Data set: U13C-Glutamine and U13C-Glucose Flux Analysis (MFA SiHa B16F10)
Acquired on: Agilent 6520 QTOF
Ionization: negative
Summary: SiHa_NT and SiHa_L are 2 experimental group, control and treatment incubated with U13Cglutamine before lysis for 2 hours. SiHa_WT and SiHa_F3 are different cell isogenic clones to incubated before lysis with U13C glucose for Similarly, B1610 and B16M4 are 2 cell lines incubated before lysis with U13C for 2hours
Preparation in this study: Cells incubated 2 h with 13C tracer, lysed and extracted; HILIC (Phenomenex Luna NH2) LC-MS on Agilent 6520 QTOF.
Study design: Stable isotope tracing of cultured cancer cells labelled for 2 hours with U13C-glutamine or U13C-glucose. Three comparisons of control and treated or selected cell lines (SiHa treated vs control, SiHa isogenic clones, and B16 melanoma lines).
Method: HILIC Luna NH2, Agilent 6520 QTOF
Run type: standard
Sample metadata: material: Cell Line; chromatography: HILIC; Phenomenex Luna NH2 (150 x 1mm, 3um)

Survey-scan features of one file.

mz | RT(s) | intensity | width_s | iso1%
723.577 | 1947 | 1.1e3 | 87 | -
366.160 | 1947 | 1.1e3 | 35 | -
356.997 | 1948 | 1.7e3 | 83 | -
367.245 | 1948 | 1.4e3 | 193 | -
225.081 | 1949 | 1.6e3 | 32 | -
345.091 | 1949 | 1.5e3 | 19 | -
195.038 | 1950 | 1.9e3 | 28 | -
390.970 | 1950 | 1.1e3 | 32 | -
194.060 | 1950 | 1.1e3 | 29 | -
265.008 | 1951 | 1.2e3 | 45 | -
248.048 | 1951 | 9.2e2 | 30 | -
465.157 | 1952 | 1.6e3 | 16 | -
396.867 | 1954 | 2.4e3 | 75 | -
249.088 | 1954 | 9.8e2 | 9 | -
348.150 | 1955 | 1.1e3 | 8 | -
330.997 | 1956 | 1.9e3 | 84 | 24
284.271 | 1956 | 1.2e3 | 141 | -
406.161 | 1957 | 1.8e3 | 8 | -
294.892 | 1957 | 1.1e3 | 45 | -
273.100 | 1957 | 9.5e2 | 9 | -
366.152 | 1957 | 9.5e2 | 12 | -
186.977 | 1959 | 1.3e3 | 40 | -
276.106 | 1960 | 1.4e3 | 26 | -
262.078 | 1960 | 1.1e3 | 14 | -
353.139 | 1961 | 1.6e3 | 38 | -
286.051 | 1961 | 1.2e3 | 52 | -
288.075 | 1961 | 9.7e2 | 7 | -
319.142 | 1962 | 1.1e3 | 37 | -
356.994 | 1963 | 1.6e3 | 8 | -
274.882 | 1963 | 1.2e3 | 19 | -
234.081 | 1964 | 1.4e3 | 27 | -
261.129 | 1964 | 9.9e2 | 36 | -
353.144 | 1965 | 1.7e3 | 13 | -
958.973 | 1965 | 9.8e2 | 78 | -
391.196 | 1965 | 9.2e2 | 11 | -
272.105 | 1966 | 1.9e3 | 36 | -
304.066 | 1967 | 1.3e3 | 32 | -
194.063 | 1967 | 9.6e2 | 7 | -
293.895 | 1969 | 1.2e3 | 51 | -
277.123 | 1970 | 1.7e3 | 72 | -
